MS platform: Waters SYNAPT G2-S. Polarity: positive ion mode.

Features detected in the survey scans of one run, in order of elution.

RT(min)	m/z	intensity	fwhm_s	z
6.54	173.096	9.1e2	61	-
6.54	251.163	7.2e2	69	-
6.60	223.169	1.9e3	25	-
6.60	245.153	1.6e3	20	-
6.60	297.185	1.6e3	29	-
6.60	344.187	1.3e3	25	-
6.60	261.148	1.1e3	73	-
6.60	553.259	1.0e3	41	-
6.60	249.147	9.6e2	29	-
6.60	319.153	9.6e2	71	-
6.60	381.189	7.5e2	46	-
6.60	333.206	6.3e2	51	-
6.68	263.163	1.4e3	58	-
6.68	109.102	1.2e3	58	-
6.68	177.128	1.1e3	78	-
6.68	301.142	1.1e3	54	-
6.74	231.138	2.2e3	20	-
6.74	481.202	2.1e3	16	-
6.74	307.190	1.9e3	29	-
6.74	317.135	1.7e3	54	-
6.74	175.112	1.6e3	70	-
6.74	511.250	1.5e3	41	-
6.74	261.184	1.1e3	24	-
6.74	539.281	1.1e3	37	-
6.74	303.158	1.0e3	49	-
6.80	353.194	2.4e3	24	-
6.80	275.163	2.1e3	29	-
6.80	421.182	1.8e3	20	-
6.80	483.218	1.7e3	42	-
6.80	323.183	1.6e3	46	-
6.80	217.159	1.6e3	49	-
6.80	393.224	1.5e3	66	-
6.80	375.214	1.5e3	29	-
6.80	407.202	1.3e3	24	-
6.80	203.107	1.2e3	25	-
6.80	335.182	1.2e3	20	-
6.80	411.198	1.2e3	37	-
6.80	377.230	1.0e3	45	-
6.80	367.209	9.1e2	24	-
6.80	333.167	8.5e2	41	-
6.80	351.177	8.3e2	41	-
6.80	181.072	8.2e2	20	-
6.88	165.092	2.0e3	24	-
6.88	349.198	2.0e3	24	-
6.88	321.168	1.9e3	24	-
6.88	257.226	1.9e3	24	-
6.88	347.183	1.7e3	22	-
6.88	309.167	1.7e3	29	-
6.88	439.229	1.7e3	29	-
6.88	375.178	1.5e3	34	-
6.88	463.193	1.2e3	42	-
6.88	509.236	1.1e3	32	-
6.88	537.268	7.4e2	54	-
6.88	303.196	6.6e2	25	-
6.88	523.251	5.8e2	41	-
6.94	521.272	1.0e3	46	-
6.94	207.111	5.5e2	37	-
7.02	185.133	2.3e3	17	-
7.02	305.173	2.2e3	36	-
7.02	118.066	1.8e3	90	-
7.02	247.169	1.6e3	66	-
7.02	213.146	1.4e3	32	-
7.02	223.133	1.3e3	29	-
7.02	175.148	1.2e3	86	-
7.02	189.128	9.6e2	66	-
7.08	631.344	1.8e3	17	-
7.08	267.171	1.4e3	17	-
7.08	251.163	1.3e3	20	-
7.08	163.149	1.3e3	37	-
7.08	331.190	6.2e2	49	-
7.08	481.238	5.3e2	37	-
7.16	319.228	4.6e2	20	-
7.16	184.886	3.9e2	36	-
7.22	308.208	7.7e2	28	-
7.22	493.240	4.5e2	33	-
7.22	112.967	3.8e2	68	-
7.28	523.288	9.6e2	33	-
7.28	391.209	3.6e2	32	-
7.28	479.260	3.1e2	33	-
7.36	495.256	1.6e3	13	-
7.36	371.167	1.1e3	37	-
7.36	469.240	8.1e2	40	-
7.36	301.141	3.9e2	33	-
7.36	487.228	3.5e2	25	-
7.36	419.169	2.5e2	21	-
7.41	319.191	2.3e3	23	-
7.41	203.179	1.6e3	86	-
7.41	271.188	1.2e3	21	-
7.41	181.072	4.0e2	64	-
7.49	419.203	9.6e2	20	-
7.49	464.283	5.7e2	28	-
7.49	507.254	4.3e2	16	-
7.49	267.123	2.7e2	23	-
7.55	493.276	2.2e3	15	-
7.55	449.251	2.2e3	16	-
7.55	505.276	1.9e3	28	-
7.55	405.224	1.3e3	20	-
7.55	537.304	1.0e3	28	-
7.55	441.186	4.9e2	23	-
7.55	465.286	3.8e2	33	-
7.55	257.136	3.3e2	28	-
7.55	125.071	2.6e2	64	-
7.63	251.127	1.3e3	15	-
7.69	245.101	3.1e2	41	-
7.69	110.009	2.2e2	20	-
7.75	303.194	4.5e2	28	-
7.82	329.230	1.1e3	24	-
7.82	293.173	6.4e2	23	-
7.82	215.125	6.0e2	60	-
7.82	174.128	4.0e2	77	-
7.82	112.968	3.0e2	84	-
7.82	108.068	2.7e2	81	-
7.88	220.934	2.3e2	28	-
7.96	141.984	2.4e3	141	-
7.96	329.210	7.3e2	13	-
7.96	235.166	6.6e2	28	-
7.96	140.992	6.0e2	104	-
7.96	333.201	2.8e2	24	-
7.96	361.144	2.3e2	28	-
8.02	337.235	2.1e3	16	-
8.02	345.203	1.6e3	16	-
8.02	293.211	5.1e2	68	-
8.02	116.972	4.0e2	109	-
8.02	343.188	3.5e2	59	-
8.02	239.163	3.0e2	16	-
8.02	186.187	2.6e2	35	-
8.02	104.955	2.3e2	48	-
8.10	245.151	6.6e2	23	-
8.10	135.971	2.5e2	44	-
8.15	327.195	3.4e2	36	-
8.15	288.923	3.0e2	61	-
8.15	142.986	2.9e2	23	-
8.21	117.960	9.8e2	161	-
8.21	375.215	8.6e2	15	-
8.21	367.244	7.2e2	15	-
8.21	354.286	6.2e2	12	-
8.21	101.965	3.7e2	108	-
8.29	337.104	1.2e3	40	-
8.29	249.184	9.8e2	31	-
8.29	436.344	8.8e2	31	1
8.29	286.311	7.7e2	20	-
8.29	134.070	3.8e2	96	-
8.29	101.958	2.9e2	71	-
8.29	221.076	2.0e2	33	-
8.35	115.965	2.3e3	263	-
8.35	321.203	8.1e2	13	-
8.35	174.090	5.4e2	68	-
8.35	325.198	3.7e2	53	-
8.35	333.206	3.4e2	28	-
8.35	105.954	3.2e2	84	-
8.35	365.232	2.8e2	36	-
8.35	227.127	2.4e2	21	-
8.35	116.964	2.1e2	40	-
8.43	385.178	1.3e3	33	1
8.43	165.991	6.8e2	84	-
8.43	319.225	4.6e2	25	-
8.43	133.975	4.2e2	104	-
8.43	151.125	3.2e2	41	-
8.43	669.398	1.9e2	25	-
8.43	180.067	1.9e2	35	-
8.48	293.208	7.5e2	40	-
8.48	230.140	4.4e2	28	-
8.48	353.174	4.0e2	15	-
8.48	143.981	3.9e2	125	-
8.48	321.206	3.6e2	23	-
8.48	291.194	3.3e2	64	-
8.48	215.888	2.6e2	68	-
8.56	124.965	1.7e3	104	-
8.56	263.199	1.1e3	36	-
8.56	221.116	3.9e2	52	-
8.56	243.121	3.4e2	88	-
8.56	138.981	3.4e2	53	-
8.56	338.107	2.5e2	20	-
8.62	360.362	1.4e3	20	-
8.62	163.075	1.0e3	20	-
8.62	593.326	7.4e2	16	-
8.62	105.034	7.0e2	20	-
8.62	379.245	6.8e2	32	-
8.62	329.206	3.4e2	48	-
8.62	120.082	2.4e2	36	-
8.62	305.155	2.3e2	36	-
8.68	313.234	2.1e3	25	-
8.68	277.179	1.5e3	20	-
8.68	357.261	1.0e3	28	-
8.68	100.511	7.1e2	88	-
8.68	355.284	3.2e2	33	-
8.68	161.097	2.9e2	36	-
8.68	261.148	2.5e2	20	-
8.68	349.181	2.3e2	23	-
8.76	133.064	2.0e3	141	-
8.76	279.193	1.8e3	23	-
8.76	317.208	1.0e3	23	-
8.76	126.960	8.2e2	88	-
8.76	281.172	7.0e2	32	-
8.82	277.214	1.6e3	21	-
8.82	149.024	1.5e3	21	-
8.82	383.183	5.7e2	16	-
8.82	365.211	4.6e2	16	-
8.82	243.884	3.4e2	81	-
8.82	167.987	2.9e2	60	-
8.82	133.931	2.7e2	76	-
8.89	333.334	3.4e2	37	-
8.89	174.083	3.1e2	28	-
8.89	301.162	3.0e2	51	-
8.89	128.956	2.8e2	56	-
8.95	349.235	6.6e2	37	-
8.95	429.241	5.1e2	104	-
8.95	460.798	4.4e2	20	-
9.03	345.237	2.2e3	20	-
9.03	327.250	2.0e3	20	-
9.03	311.218	2.0e3	20	-
9.03	550.429	1.7e3	33	1
9.03	265.254	1.1e3	15	-
9.03	227.201	9.2e2	32	-
9.03	371.185	7.7e2	25	-
9.03	371.163	2.5e2	32	-
9.03	399.178	2.4e2	28	-
9.09	321.240	1.8e3	24	-
9.09	291.229	1.3e3	24	-
9.15	363.249	2.2e3	20	-
9.15	343.223	1.0e3	20	-
9.15	399.213	9.4e2	24	-
9.15	258.822	4.1e2	41	-
9.23	309.204	1.6e3	32	1
9.23	230.147	3.3e2	37	-
9.23	123.117	2.1e2	40	-
9.29	163.125	7.5e2	37	-
9.29	242.848	7.0e2	85	-
9.29	389.267	6.1e2	24	-
9.29	134.071	5.1e2	257	-
9.29	622.472	4.9e2	25	-
9.29	307.224	4.5e2	53	-
9.29	132.056	3.8e2	109	-
9.37	517.370	2.4e3	17	-
9.37	487.359	1.7e3	33	1
9.37	305.245	1.5e3	21	-
9.37	677.478	1.3e3	24	-
9.37	367.245	8.6e2	37	-
9.37	151.098	7.9e2	45	-
9.37	579.347	7.2e2	20	-
9.37	375.212	6.5e2	37	-
9.37	589.429	6.2e2	24	-
9.37	195.123	4.8e2	77	-
9.37	145.106	4.3e2	21	-
9.37	261.146	3.6e2	24	-
9.37	423.274	3.5e2	28	-
9.37	317.136	3.4e2	53	-
9.37	338.108	3.0e2	45	-
9.43	403.245	1.6e3	20	-
9.43	467.295	1.1e3	20	-
9.43	407.277	1.0e3	17	-
9.43	166.084	9.3e2	85	-
9.43	545.404	8.9e2	12	-
9.43	385.179	6.5e2	45	-
9.43	449.197	6.5e2	109	-
9.43	229.068	5.2e2	33	-
9.43	430.389	4.7e2	157	-
9.43	377.267	4.3e2	17	-
9.43	362.763	4.2e2	41	-
9.43	375.249	4.0e2	68	-
9.43	283.263	3.8e2	33	-
9.43	339.158	3.4e2	52	-
9.43	187.146	3.3e2	20	-
9.51	445.167	1.7e3	15	-
9.51	735.518	1.5e3	20	-
9.51	317.206	1.2e3	33	-
9.51	224.030	9.6e2	105	-
9.51	501.375	9.2e2	15	-
9.51	236.168	8.6e2	88	-
9.51	220.112	8.0e2	93	-
9.51	138.055	8.0e2	37	-
9.51	319.260	7.3e2	24	-
9.51	351.254	5.5e2	37	-
9.51	664.519	5.5e2	25	-
9.51	398.241	5.4e2	113	-
9.51	153.065	4.0e2	24	-
9.51	236.999	3.2e2	33	-
9.51	151.123	3.2e2	20	-
9.51	665.297	2.9e2	24	-
9.51	221.163	2.8e2	28	-
9.51	274.795	2.7e2	53	-
9.51	260.819	2.5e2	37	-
9.56	373.233	2.3e3	17	-
9.56	171.150	2.1e3	281	-
9.56	200.863	1.9e3	85	-
9.56	371.255	1.6e3	20	-
9.56	332.331	1.1e3	241	-
9.56	383.277	9.9e2	37	-
9.56	333.151	4.7e2	37	-
9.56	164.931	4.1e2	105	-
9.56	104.071	4.0e2	129	-
9.56	377.324	4.0e2	28	-
9.56	709.324	3.1e2	40	-
9.62	261.110	1.6e3	146	-
9.62	187.127	1.3e3	165	-
9.62	185.115	9.9e2	57	-
9.62	114.067	9.3e2	120	-
9.62	339.251	8.7e2	33	-
9.62	241.178	8.5e2	17	-
9.62	258.279	7.9e2	76	-
9.62	414.272	7.1e2	48	-
9.62	350.255	6.9e2	81	-
9.62	215.089	6.3e2	50	-
9.62	227.126	6.0e2	241	-
9.62	143.959	4.8e2	166	-
9.62	718.835	4.2e2	37	-
9.62	382.316	3.7e2	144	-
9.62	138.092	3.7e2	85	-
9.62	381.260	3.0e2	69	-
9.62	346.787	2.7e2	28	-
9.62	158.154	2.5e2	33	-
9.70	282.279	1.8e3	25	-
9.70	171.100	1.8e3	241	-
9.70	793.565	1.5e3	17	-
9.70	199.181	1.3e3	269	-
9.70	609.360	1.2e3	28	-
9.70	216.837	1.0e3	76	-
9.70	481.312	1.0e3	28	-
9.70	239.090	8.8e2	42	-
9.70	207.111	8.7e2	105	-
9.70	268.851	8.6e2	63	-
9.70	320.864	7.7e2	76	-
9.70	515.391	6.3e2	45	-
9.70	335.256	5.8e2	20	-
9.70	623.375	4.7e2	48	-
9.70	165.102	4.5e2	216	-
9.70	399.248	4.4e2	70	-
9.70	284.815	4.2e2	90	-
9.70	185.889	4.2e2	77	-
9.70	310.835	2.7e2	40	-
9.76	343.131	2.0e3	37	-
9.76	325.235	1.3e3	17	-
9.76	427.304	1.1e3	33	-
9.76	258.821	6.5e2	45	-
9.76	248.870	6.3e2	28	-
9.76	661.489	4.0e2	17	-
9.76	326.809	3.8e2	68	-
9.76	259.152	3.7e2	48	-
9.76	120.082	3.6e2	70	-
9.76	251.126	3.4e2	133	-
9.76	218.835	2.5e2	24	-
9.84	252.876	1.0e3	76	-
9.84	285.203	7.2e2	73	-
9.84	441.320	5.6e2	57	-
9.84	318.123	3.5e2	37	-
9.84	634.876	3.3e2	25	-
9.84	231.084	3.3e2	33	-
9.84	401.140	3.1e2	56	-
9.84	179.118	2.9e2	57	-
9.84	333.337	2.5e2	45	-
9.90	677.478	2.3e3	37	-
9.90	327.101	2.0e3	23	-
9.90	359.105	6.8e2	37	-
9.90	250.179	5.1e2	73	-
9.90	353.266	5.0e2	40	-
9.90	329.193	5.0e2	136	-
9.90	262.180	5.0e2	133	-
9.90	447.099	4.7e2	20	-
9.90	128.954	3.1e2	69	-
9.90	191.117	2.7e2	61	-
9.98	343.075	7.7e2	20	-
9.98	270.978	5.9e2	106	-
9.98	379.114	5.8e2	23	-
9.98	139.087	5.1e2	253	-
9.98	495.328	4.7e2	45	-
9.98	167.079	4.1e2	112	-
9.98	103.076	3.9e2	56	-
9.98	488.874	3.3e2	48	-
9.98	362.150	3.1e2	53	-
9.98	404.823	2.5e2	68	-
10.04	112.896	7.4e2	60	-
10.04	229.068	5.0e2	91	-
10.04	191.130	4.5e2	45	-
10.04	347.131	3.6e2	60	-
10.04	262.114	3.5e2	23	-
10.04	207.124	3.4e2	33	-
10.04	456.837	2.7e2	28	-
10.04	792.762	2.4e2	28	-
10.09	466.318	2.1e3	20	-
10.09	377.210	1.2e3	28	-
10.09	523.361	1.0e3	20	-
10.09	176.118	8.1e2	40	-
10.09	157.084	6.0e2	96	-
10.09	313.162	4.4e2	124	-
10.09	376.217	4.2e2	116	-
10.09	331.225	3.5e2	48	-
10.09	181.096	2.9e2	56	-
10.09	190.134	2.9e2	36	-
10.09	684.202	2.9e2	36	-
10.09	621.278	2.7e2	45	-
10.09	207.099	2.5e2	20	-
10.17	284.295	2.0e3	16	-
10.17	302.078	7.0e2	108	-
10.17	304.299	5.9e2	157	-
10.17	329.229	5.6e2	65	-
10.17	402.357	5.1e2	113	-
10.17	410.851	3.7e2	33	-
10.17	624.847	3.6e2	152	-
10.17	305.158	3.5e2	88	-
10.17	630.789	2.6e2	28	-
